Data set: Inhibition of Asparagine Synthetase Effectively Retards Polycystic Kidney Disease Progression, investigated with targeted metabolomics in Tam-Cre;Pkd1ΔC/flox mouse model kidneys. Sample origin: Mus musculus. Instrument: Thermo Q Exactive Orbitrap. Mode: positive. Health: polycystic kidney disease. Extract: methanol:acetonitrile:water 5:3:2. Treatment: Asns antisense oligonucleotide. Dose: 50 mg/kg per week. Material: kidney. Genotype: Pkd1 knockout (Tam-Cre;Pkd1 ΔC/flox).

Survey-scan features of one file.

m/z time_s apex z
750.950 37 1.8e5 -
313.036 37 1.7e5 -
607.965 37 1.3e5 -
245.048 37 1.2e5 -
263.111 37 1.2e5 -
784.862 37 1.2e5 -
183.110 37 1.1e5 -
675.953 37 1.1e5 -
210.158 37 1.1e5 -
209.079 37 9.9e4 -
122.058 37 8.8e4 -
886.925 37 8.5e4 -
170.092 38 1.5e6 1
205.155 38 8.0e5 -
752.831 38 6.3e5 -
710.851 38 5.1e5 -
744.844 38 4.8e5 -
906.826 38 4.7e5 -
676.857 38 4.3e5 -
216.015 38 3.8e5 -
599.001 38 3.4e5 -
355.058 38 3.3e5 -
546.988 38 3.2e5 -
778.838 38 2.9e5 -
275.038 38 2.7e5 -
411.013 38 2.6e5 -
423.045 38 2.5e5 -
559.020 38 2.4e5 -
404.003 38 2.4e5 -
351.989 38 2.1e5 -
203.139 38 2.1e5 -
812.832 38 2.1e5 -
471.991 38 1.8e5 -
700.900 38 1.8e5 -
787.327 38 1.5e5 -
632.913 38 1.5e5 -
135.003 38 1.4e5 -
83.022 38 1.4e5 -
284.002 38 1.2e5 -
70.542 38 1.1e5 -
179.091 38 1.1e5 -
270.978 38 1.0e5 -
194.033 38 9.4e4 -
574.876 38 9.2e4 -
180.063 38 7.9e4 -
802.799 38 1.7e6 1
854.812 38 1.4e6 1
770.851 38 1.3e6 1
870.786 38 1.2e6 1
219.083 38 1.0e6 -
197.101 38 1.0e6 -
692.831 38 9.0e5 1
441.189 38 8.5e5 1
760.818 38 8.5e5 1
838.838 38 8.3e5 1
726.825 38 8.1e5 1
658.837 38 8.0e5 1
922.800 38 7.9e5 1
938.774 38 7.5e5 1
684.844 38 6.9e5 1
794.812 38 6.7e5 -
700.818 38 6.6e5 1
768.805 38 6.3e5 1
836.792 38 6.0e5 1
828.806 38 5.6e5 -
862.799 38 5.1e5 -
708.805 38 4.9e5 1
820.819 38 4.6e5 -
776.792 38 4.4e5 1
624.843 38 4.2e5 -
904.780 38 3.9e5 1
287.070 38 3.7e5 -
878.773 38 3.5e5 -
844.780 38 3.5e5 -
642.863 38 3.3e5 -
266.120 38 3.3e5 -
674.811 38 3.1e5 -
616.856 38 3.1e5 -
144.048 38 3.0e5 -
632.830 38 3.0e5 -
328.885 38 2.9e5 -
896.793 38 2.7e5 -
946.761 38 2.7e5 -
260.197 38 2.6e5 -
888.806 38 2.5e5 -
608.869 38 2.5e5 -
698.772 38 2.4e5 -
371.032 38 2.3e5 -
491.032 38 2.3e5 -
682.963 38 2.3e5 -
176.936 38 2.2e5 -
753.333 38 2.0e5 -
192.074 38 1.9e5 -
727.326 38 1.9e5 -
555.952 38 1.9e5 -
684.797 38 1.8e5 -
964.781 38 1.8e5 -
574.994 38 1.8e5 -
507.006 38 1.7e5 -
84.911 38 1.7e5 -
419.977 38 1.7e5 -
769.307 38 1.7e5 -
311.117 38 1.6e5 -
974.813 38 1.5e5 -
627.008 38 1.5e5 -
701.319 38 1.5e5 -
267.127 38 1.5e5 -
880.819 38 1.5e5 -
72.317 38 1.4e5 -
288.228 38 1.4e5 -
920.754 38 1.4e5 -
303.044 38 1.2e5 -
829.308 38 1.2e5 -
439.019 38 1.1e5 -
193.035 38 1.1e5 -
381.167 38 9.7e4 -
487.964 38 9.7e4 -
193.131 38 9.5e4 -
562.962 38 8.9e4 -
195.063 38 8.3e4 -
190.912 38 1.6e6 -
151.626 38 1.6e6 2
274.873 38 1.2e6 -
478.836 38 1.1e6 -
750.785 38 1.1e6 1
682.798 38 1.0e6 -
133.060 38 9.2e5 -
818.773 38 9.0e5 1
410.848 38 8.7e5 -
546.823 38 7.9e5 -
614.811 38 7.4e5 -
302.244 38 6.4e5 -
886.760 38 6.0e5 -
124.923 38 5.8e5 -
742.798 38 5.6e5 1
342.861 38 5.3e5 -
810.786 38 5.0e5 1
954.748 38 4.8e5 -
122.071 38 4.4e5 -
266.160 38 4.4e5 -
912.767 38 4.0e5 -
357.250 38 3.9e5 -
784.779 38 3.3e5 -
309.125 38 3.2e5 -
235.057 38 3.1e5 -
213.075 38 3.1e5 -
192.910 38 2.8e5 -
716.792 38 2.6e5 -
902.734 38 2.6e5 -
693.332 38 2.6e5 2
640.817 38 2.5e5 -
548.821 38 2.5e5 -
276.871 38 2.4e5 -
852.766 38 2.4e5 -
616.809 38 2.2e5 -
480.833 38 2.2e5 -
236.079 38 2.1e5 -
412.846 38 2.0e5 -
206.886 38 1.8e5 -
795.313 38 1.7e5 -
803.301 38 1.7e5 -
108.949 38 1.5e5 -
758.772 38 1.4e5 -
139.048 38 8.2e4 -
247.165 39 3.3e5 -
179.128 39 2.6e5 -
191.040 39 1.6e6 -
228.037 39 1.5e6 -
244.011 39 8.8e5 -
237.973 39 7.1e5 -
132.102 39 5.6e5 -
150.112 39 5.4e5 -
207.972 39 5.2e5 -
219.026 39 3.8e5 -
122.081 39 1.8e5 -
164.008 39 1.5e6 -
185.032 39 1.3e6 -
353.052 39 1.3e6 -
203.053 39 1.2e6 -
155.043 39 1.0e6 -
152.032 39 4.2e5 -
119.085 39 3.3e5 -
192.024 39 3.3e5 -
369.026 39 3.0e5 -
389.132 39 2.1e5 -
207.998 39 1.8e5 -
262.140 39 1.5e5 -
111.020 39 1.4e5 -
263.013 39 1.4e5 -
142.026 39 1.7e6 -
367.139 39 1.6e6 -
198.085 39 1.4e6 -
405.107 39 1.4e6 -
530.121 39 1.3e6 -
456.085 39 1.2e6 -
286.115 39 9.4e5 -
515.213 39 8.4e5 -
241.031 39 8.3e5 -
214.059 39 6.5e5 -
309.088 39 6.1e5 -
247.140 39 5.8e5 -
689.211 39 5.3e5 1
253.130 39 5.0e5 -
310.057 39 4.9e5 -
273.018 39 4.8e5 -
420.015 39 4.8e5 -
88.039 39 4.6e5 -
259.140 39 4.4e5 -
221.019 39 4.3e5 -
115.087 39 4.2e5 -
291.130 39 4.2e5 -
175.071 39 4.1e5 -
305.134 39 4.0e5 -
136.048 39 3.8e5 -
449.077 39 3.7e5 -
489.115 39 3.7e5 -
267.041 39 3.7e5 -
272.172 39 3.7e5 -
219.134 39 3.5e5 -
414.038 39 3.5e5 -
221.077 39 3.0e5 -
173.056 39 2.7e5 -
198.053 39 2.5e5 -
276.155 39 2.4e5 -
220.968 39 2.3e5 -
439.142 39 2.2e5 -
252.108 39 2.1e5 -
100.051 39 2.0e5 -
248.124 39 1.6e5 -
248.088 39 1.5e5 -
323.145 39 1.3e5 -
251.037 40 1.7e6 -
178.071 40 1.4e6 -
115.070 40 1.4e6 -
84.045 40 1.3e6 -
132.066 40 1.2e6 -
191.066 40 1.2e6 -
191.103 40 1.0e6 -
215.070 40 6.5e5 -
157.061 40 6.4e5 -
110.027 40 5.8e5 -
170.042 40 5.4e5 -
215.049 40 4.8e5 -
189.135 40 4.6e5 -
266.123 40 4.4e5 -
195.003 40 3.2e5 -
284.080 40 3.0e5 -
262.103 40 2.3e5 -
379.121 40 2.0e5 -
263.074 40 1.7e5 -
186.956 40 1.7e5 -
188.035 40 1.5e5 -
213.048 40 1.4e5 -
245.061 40 1.3e5 -
86.060 40 9.0e4 -
194.158 40 1.7e6 -
74.060 40 1.4e6 -
231.145 40 1.1e6 -
205.068 40 7.9e5 -
219.048 40 7.2e5 -
288.075 40 6.9e5 -
119.086 40 6.0e5 -
129.066 40 5.4e5 -
279.191 40 5.1e5 -
187.071 40 3.5e5 -
87.081 40 2.8e5 -
276.119 40 2.7e5 -
428.176 40 1.9e5 -
254.150 40 1.9e5 -
484.117 40 1.6e5 -
652.230 40 1.5e5 -
326.108 40 1.3e6 -
221.186 40 7.2e5 -
290.087 40 4.4e5 -
389.180 40 3.4e5 -
324.059 40 1.7e5 -
490.177 40 1.3e5 -
171.076 40 1.1e6 -
212.043 40 9.7e5 -
365.105 40 9.6e5 -
154.060 40 8.2e5 -
333.064 40 5.4e5 -
220.082 40 3.1e5 -
527.158 41 1.4e6 1
310.113 41 1.0e6 -
198.087 41 8.5e5 -
132.101 41 8.0e5 -
186.054 41 8.0e5 -
205.118 41 5.4e5 -
269.124 41 5.3e5 -
332.096 41 4.6e5 -
122.069 41 4.2e5 -
244.079 41 3.7e5 -
292.103 41 2.5e5 -
384.150 41 1.6e5 -
112.051 41 1.3e5 -
205.082 41 6.9e5 -
167.093 41 5.1e5 -
222.097 41 4.2e5 -
274.092 41 3.0e5 -
256.093 41 1.7e5 -
263.087 41 1.7e5 -
292.114 41 1.6e5 -
217.155 41 1.5e6 -
189.087 41 1.5e6 -
262.165 41 1.4e6 -
215.139 41 1.4e6 -
219.134 41 1.4e6 -
190.118 41 1.4e6 -
133.032 41 1.2e6 -
162.076 41 1.2e6 -
303.071 41 1.2e6 -
187.108 41 1.1e6 -
305.128 41 1.1e6 -
367.150 41 1.1e6 -
134.027 41 1.1e6 -
261.144 41 1.0e6 -
349.054 41 1.0e6 -
174.087 41 1.0e6 -
269.088 41 9.9e5 -
304.150 41 9.4e5 -
245.161 41 9.3e5 -
308.081 41 9.1e5 -
233.113 41 8.7e5 -
173.092 41 8.4e5 -
136.076 41 8.1e5 -
255.134 41 8.0e5 -
174.149 41 8.0e5 -
178.134 41 8.0e5 -
233.149 41 7.9e5 -
301.150 41 7.8e5 -
226.082 41 7.6e5 -
469.105 41 7.5e5 -
217.129 41 7.4e5 -
298.097 41 7.0e5 -
246.091 41 6.9e5 -
169.061 41 6.7e5 -
230.990 41 6.5e5 -
260.160 41 6.4e5 -
285.101 41 6.1e5 -
246.145 41 6.1e5 -
158.154 41 5.9e5 -
288.203 41 5.9e5 -
290.134 41 5.9e5 -
201.087 41 5.9e5 -
285.156 41 5.9e5 -
318.191 41 5.9e5 -
230.125 41 5.9e5 -
298.115 41 5.8e5 -
353.134 41 5.7e5 -
213.123 41 5.7e5 -
281.149 41 5.6e5 -
343.161 41 5.5e5 -
170.081 41 5.4e5 -
245.150 41 5.2e5 -
176.092 41 5.1e5 -
364.065 41 5.1e5 -
112.112 41 5.0e5 -
221.092 41 4.8e5 -
231.098 41 4.8e5 -
234.145 41 4.7e5 -
260.197 41 4.6e5 -
361.172 41 4.5e5 -
220.129 41 4.5e5 -
342.155 41 4.3e5 -
188.092 41 4.3e5 -
171.149 41 4.3e5 -
186.112 41 4.2e5 -
283.140 41 4.1e5 -
102.092 41 4.1e5 -
190.082 41 4.0e5 -
222.079 41 4.0e5 -
273.108 41 3.9e5 -
318.166 41 3.9e5 -
186.076 41 3.8e5 -
231.134 41 3.8e5 -
243.134 41 3.8e5 -
152.071 41 3.8e5 -
313.139 41 3.8e5 -
154.050 41 3.8e5 -
104.053 41 3.7e5 -
209.056 41 3.7e5 -
168.065 41 3.7e5 -
203.103 41 3.7e5 -
238.074 41 3.6e5 -
188.103 41 3.6e5 -
333.140 41 3.5e5 -
283.041 41 3.5e5 -
219.097 41 3.4e5 -
245.186 41 3.3e5 -
174.076 41 3.3e5 -
245.113 41 3.3e5 -
148.097 41 3.2e5 -
180.102 41 3.1e5 -
345.093 41 3.0e5 -
277.104 41 3.0e5 -
224.113 41 3.0e5 -
304.175 41 3.0e5 -
375.224 41 2.8e5 -
184.097 41 2.8e5 -
